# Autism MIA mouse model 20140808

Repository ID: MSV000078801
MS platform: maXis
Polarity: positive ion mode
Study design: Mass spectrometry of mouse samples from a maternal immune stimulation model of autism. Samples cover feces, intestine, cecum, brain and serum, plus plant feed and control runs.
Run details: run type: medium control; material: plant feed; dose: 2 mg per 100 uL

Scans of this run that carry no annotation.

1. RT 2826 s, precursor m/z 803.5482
 ProductMz          I
---------------------
  106.9493         23
  184.0733         20
  226.9518         63
  242.9221         27
  286.9860         20
  294.9433         23
  362.9246         33
  371.1672         32
  413.2673        100
  414.2639         74
  415.2574         23
  430.9149         19
  439.1451         20
  461.3237         20
  463.1882         20
  465.2127         28
  498.8934         36
  580.0998         20
  665.2979         19
  667.0125         20
  762.5469         27
  801.3604         20

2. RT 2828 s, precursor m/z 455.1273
 ProductMz          I
---------------------
  140.1624         19
  180.9526         19
  198.8763         19
  276.9309         16
  278.9370         19
  371.1663         19
  372.1640         38
  373.1722         17
  375.2885         14
  385.1858         17
  386.1784         52
  387.1322         41
  388.1483         15
  409.1577         19
  413.1448         19
  413.2216         17
  413.2653        100
  414.2725         43
  415.2780         17
  423.7473         16
  452.3205         24
  453.3448         17

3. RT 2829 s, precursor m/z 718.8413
 ProductMz          I
---------------------
  158.9629         18
  174.9370         18
  226.9533         37
  228.9575         13
  242.9275         35
  243.9448         22
  262.2629         12
  283.0186         20
  371.1660        100
  372.1600         19
  378.9005         12
  405.1474         13
  430.9395         16
  444.9404         13
  461.3285         26
  507.1228         13
  582.8575         13
  647.5671         20
  648.4598         27
  651.3879         13
  674.9429         13
  715.5416         14

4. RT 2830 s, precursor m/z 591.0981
 ProductMz          I
---------------------
  146.1209         61
  158.9581         37
  174.9383         40
  194.8136         37
  226.9575         39
  281.0374         40
  294.9460         50
  372.1754         39
  385.1791         45
  385.2254         40
  387.1346        100
  390.1441         35
  455.1178         72
  457.1222         36
  521.1583         40
  524.2220         36
  525.3066         49
  545.4442         38
  551.1260         39
  588.5538         83
  589.3989         86
  591.0973         52

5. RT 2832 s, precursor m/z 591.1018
 ProductMz          I
---------------------
  106.9471         37
  242.9293         34
  327.1787         35
  366.8969         48
  371.1616         88
  385.1739         66
  387.1382         99
  389.1417         36
  403.1149         34
  440.1469         34
  455.1135        100
  455.1466         37
  508.1384         37
  521.1560         67
  523.1121         62
  524.1129         40
  554.8472         38
  555.3392         34
  584.6446         34
  588.5899         34
  589.3981         75
  589.4162         34

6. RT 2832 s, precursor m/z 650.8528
 ProductMz          I
---------------------
  174.1153         30
  226.9501         58
  242.9230        100
  287.0013         25
  346.2166         26
  362.9607         34
  371.1575         38
  378.8966         54
  416.2708         24
  446.8856         48
  448.8914         22
  498.9044         23
  520.8287         26
  586.8444         31
  637.4307         34
  647.1389         26
  647.4628         25
  647.5663         39
  647.9285         26
  648.4473         69
  648.5799         33
  649.3417         24

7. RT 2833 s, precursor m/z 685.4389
 ProductMz          I
---------------------
  158.9645         34
  158.9899         21
  214.1181         18
  226.9495         47
  242.9227         17
  294.9411         17
  299.9251         24
  320.1862         19
  349.9305         18
  387.1544         16
  391.8924         19
  422.8823         17
  430.9065         16
  513.1129         16
  582.3615         19
  620.4421         17
  645.5619         21
  648.4490         16
  666.4355         17
  683.4196         29
  683.4740         22
  685.4299        100

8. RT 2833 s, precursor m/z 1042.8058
 ProductMz          I
---------------------
  158.9649         32
  226.9502        100
  242.9300         34
  291.0396         38
  308.9741         32
  371.1680         49
  378.9680         38
  394.8826         31
  420.8928         35
  430.9128         76
  431.9036         35
  549.3784         36
  567.3688         32
  603.4667         35
  647.5832         50
  713.5006         38
  765.7998         40
  838.8853         34
  904.4961         32
  906.8159         54
  924.8999         39
  983.8676         36

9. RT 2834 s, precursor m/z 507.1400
 ProductMz          I
---------------------
  132.1696          6
  221.1127          5
  230.9329          7
  236.1629          6
  242.9320          5
  246.9069          5
  251.1314          6
  286.9856          5
  330.3410          5
  358.2692          6
  371.1640        100
  372.1671         19
  373.1618         10
  374.1667         11
  374.4323          5
  388.1609          6
  389.1797          6
  407.1617          5
  439.1504         42
  439.2115          6
  440.1535         16
  441.1656          7

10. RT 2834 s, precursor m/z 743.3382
 ProductMz          I
---------------------
  129.9904         15
  142.9472         15
  174.9401         21
  188.0079         14
  216.8421         14
  226.9537         34
  268.9733         18
  270.9846         13
  285.0257         13
  286.9906        100
  305.0010         31
  356.7086         13
  362.9210         23
  371.1650         18
  430.9063         23
  434.8849         17
  443.2659         22
  489.3408         14
  507.1401         15
  621.1001         15
  706.4575         13
  743.3365         64

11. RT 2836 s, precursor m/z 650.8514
 ProductMz          I
---------------------
  140.9688         35
  173.9739         38
  226.9513        100
  242.9200         86
  263.1184         33
  264.2730         52
  308.9068         33
  345.1189         34
  362.9325         34
  371.1620         41
  378.9266         36
  398.2075         34
  430.9156         46
  446.8840         57
  448.8878         34
  464.3492         33
  469.9117         33
  507.1345         33
  534.8256         34
  648.4225         53
  648.4653         71
  649.1704         35

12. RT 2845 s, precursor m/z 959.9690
 ProductMz          I
---------------------
  250.2626         42
  281.0013         36
  341.3055         34
  349.1391         49
  380.9886         34
  385.0719         32
  437.2280         35
  449.0642         36
  495.3878         38
  499.1933         46
  535.2894         35
  551.1382         36
  560.8367         38
  679.7392         39
  709.3162         53
  712.4768         40
  810.4179         38
  815.7351         36
  841.6887         42
  883.3693         46
  901.2584         34
  959.9623        100

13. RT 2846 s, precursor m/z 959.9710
 ProductMz          I
---------------------
  135.1198         24
  264.2727         20
  322.9974         19
  341.2996         38
  386.4119         40
  407.1705         23
  557.2439         29
  573.3693         21
  575.4858         20
  600.1207         20
  699.1296         22
  702.3835         20
  708.9244         22
  713.2363         20
  810.6250         20
  847.6254         19
  859.7127         22
  862.0120         20
  896.8931         25
  915.4053         20
  937.3981         22
  959.9636        100

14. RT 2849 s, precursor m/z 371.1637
 ProductMz          I
---------------------
  182.9270         24
  198.9350         26
  215.8948         25
  229.1918         34
  231.9583         23
  259.9259         25
  266.9114         27
  281.3303         23
  283.7641         23
  317.0614         27
  318.8664         38
  323.8920         27
  327.3194         23
  327.8882         24
  329.0490         25
  330.9024         43
  332.8626         39
  336.1256         34
  340.8717         52
  354.8816         69
  369.3608         41
  371.1635        100

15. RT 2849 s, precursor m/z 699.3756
 ProductMz          I
---------------------
  232.2401         21
  267.2679         22
  318.1156         22
  333.1566         31
  335.9907         26
  341.3093         30
  375.1379         22
  379.3603         26
  389.8958         21
  406.3686         23
  439.3422        100
  439.3943         21
  440.3411         56
  441.3120         26
  513.2045         20
  561.3226         22
  605.5809         21
  619.3829         27
  642.1806         24
  650.5848         22
  670.6440         20
  678.0816         22

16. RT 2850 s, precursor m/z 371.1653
 ProductMz          I
---------------------
  135.0412         58
  136.9315         59
  155.1763         66
  174.9457         74
  175.8993         60
  222.0872         60
  233.9312         58
  262.0303         59
  270.9622         58
  274.9052         68
  288.9673         58
  290.9113         60
  298.9792         61
  321.1450         59
  325.3789         60
  330.3849         65
  330.8623         61
  330.9781         66
  332.8842         58
  336.8759        100
  354.9496         59
  361.3597         67

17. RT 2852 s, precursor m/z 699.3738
 ProductMz          I
---------------------
  173.0775         52
  439.3396        100
  440.3449         44
  491.1513         35
  546.2833         37
  546.5204         29
  618.9514         47
  627.0283         33
  630.7173         38
  632.3987         35
  633.1642         31
  634.1255         36
  637.9025         37
  639.4305         33
  653.6414         34
  658.2208         28
  659.0018         29
  679.4019         29
  680.9840         31
  682.1055         44
  688.1602         35
  699.3658         28

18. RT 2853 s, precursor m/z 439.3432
 ProductMz          I
---------------------
  124.1104         29
  136.9281         27
  314.8502         35
  324.8241         29
  332.8642         32
  350.8768         32
  360.8610         30
  368.3344         26
  368.8825         66
  378.8672        100
  380.8729         35
  392.1053         29
  395.2466         29
  396.8819         83
  397.1628         28
  397.8784         44
  405.1458         26
  414.8915         66
  419.7596         28
  419.8411         26
  430.1490         27
  433.1897         44

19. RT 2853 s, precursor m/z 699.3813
 ProductMz          I
---------------------
   97.0666         37
   99.0499         51
  159.1105         34
  168.0745         43
  173.0774         40
  207.0272         36
  439.2595         45
  439.3405        100
  439.4054         42
  440.3401         55
  494.4228         34
  495.5512         34
  567.9475         38
  572.7211         37
  596.6171         44
  598.4305         43
  602.5392         44
  608.6771         50
  618.8918         33
  639.6467         43
  650.6089         40
  655.5189         34

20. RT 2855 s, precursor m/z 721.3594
 ProductMz          I
---------------------
  205.0203         32
  280.9763         32
  283.0148         58
  316.9987         34
  351.1747         37
  440.3609         35
  497.1865         32
  544.1377         30
  548.2328         31
  559.2737         34
  585.7847         31
  613.5006         39
  623.9393         33
  633.1242         39
  646.7491         32
  653.1686         38
  659.0498         44
  665.5073         42
  677.0630         44
  696.0792         52
  719.3367         31
  721.3585        100

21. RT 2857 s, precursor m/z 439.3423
 ProductMz          I
---------------------
  197.2329         20
  220.9209         20
  230.1200         22
  271.0441         22
  287.0097         24
  304.9411         21
  312.9959         21
  332.8693         29
  341.8735         21
  350.8787         34
  359.9848         20
  360.3774         24
  360.8614         41
  379.8675         33
  387.1786         22
  396.8809         34
  398.8782         25
  405.1884         20
  409.3568         21
  414.8898        100
  433.1979         24
  434.1809         24

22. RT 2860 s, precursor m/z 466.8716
 ProductMz          I
---------------------
  226.9598         27
  266.8916         29
  314.8564         36
  332.0681         30
  332.8679         31
  342.3602         28
  366.1492         62
  368.8858         42
  375.7734         32
  383.1597         48
  401.1669         68
  404.1219         30
  419.1715        100
  420.1648         36
  425.3201         35
  428.8528         53
  431.8382         29
  436.7790         41
  442.1931         85
  443.1907         33
  446.1985         28
  456.9975         31

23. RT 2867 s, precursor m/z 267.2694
 ProductMz          I
---------------------
  111.1172         40
  138.9615         40
  145.9089         40
  156.9753         49
  174.9877         45
  198.0045         45
  200.9569         41
  208.9233         41
  219.9227         44
  220.9111         47
  222.9534         51
  228.9206         55
  230.9375        100
  232.2367         46
  234.9588         41
  235.1251         41
  237.9301         45
  247.0948         47
  253.0708         40
  258.9101         43
  259.9096         41
  263.8362         43

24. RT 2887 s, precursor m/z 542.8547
 ProductMz          I
---------------------
  350.8765         29
  368.8973         25
  374.8367         30
  410.8421         34
  428.8579         34
  444.4688         27
  446.8633         25
  448.8488         27
  464.8720         34
  467.3058         27
  478.0817         24
  480.4811         31
  484.8096         39
  487.3061         26
  489.4982         26
  493.9983         23
  498.4939        100
  500.5669         24
  507.4930         71
  507.9933         25
  508.9992         23
  513.4693         25

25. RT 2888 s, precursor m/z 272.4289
 ProductMz          I
---------------------
   84.0072         22
  138.9602         22
  174.9902         21
  186.9214         28
  198.9295         80
  205.9411         22
  208.9634         31
  216.9418         64
  218.0036         20
  221.1365         21
  231.9669         20
  232.9296         26
  234.9497        100
  237.9299         22
  238.9158         23
  240.9090         23
  244.9333         29
  247.8987         22
  251.9046         22
  256.9295         30
  257.9699         63
  262.0268         21

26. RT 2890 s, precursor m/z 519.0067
 ProductMz          I
---------------------
  361.1440         44
  383.0955         47
  400.1890         44
  413.4956         43
  425.8287         46
  441.1125         51
  441.7560         44
  446.1521         47
  454.8017         47
  454.9714         46
  455.1496         44
  458.7209         42
  465.1458         43
  480.4843         53
  483.4897         51
  486.1567         46
  487.0737         44
  488.2992         44
  489.9091         48
  490.2481         44
  498.4922        100
  507.4998         83

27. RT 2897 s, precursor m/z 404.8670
 ProductMz          I
---------------------
  196.9590         35
  204.9348         33
  210.0458         36
  266.3165         34
  316.9206         30
  335.8040         37
  337.8957         37
  341.2309        100
  350.8615         35
  353.1901         33
  358.6535         35
  364.2650         36
  364.9116         34
  365.8687         31
  366.3863         39
  369.9087         30
  371.8583         30
  379.6501         40
  380.0377         30
  380.8390         31
  382.1693         33
  385.6689         34

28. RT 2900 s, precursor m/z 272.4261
 ProductMz          I
---------------------
  194.9265         27
  208.9539         36
  214.9164         48
  216.9420         86
  217.9214         30
  219.9638         34
  232.9289         45
  233.9130         33
  234.9506        100
  235.9277         30
  237.9483         27
  240.9336         57
  242.9228         43
  244.9293         27
  246.9130         27
  248.9426         55
  249.2000         33
  251.9138         34
  252.9609         41
  257.9698         72
  265.9271         31
  269.9169         66

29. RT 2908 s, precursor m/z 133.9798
 ProductMz          I
---------------------
  107.0727         68
  116.9298         75
  124.9806        100
  125.9899         86

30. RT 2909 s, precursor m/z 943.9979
 ProductMz          I
---------------------
  258.9580         14
  543.5858         31
  547.4880         15
  631.4088         15
  728.1381         37
  743.1456         14
  767.6677         10
  779.6448          9
  824.0325         25
  849.1022         18
  858.7852          4
  878.5812         15
  891.0765         20
  906.4483         13
  913.8528         10
  923.9275         16
  943.9911        100
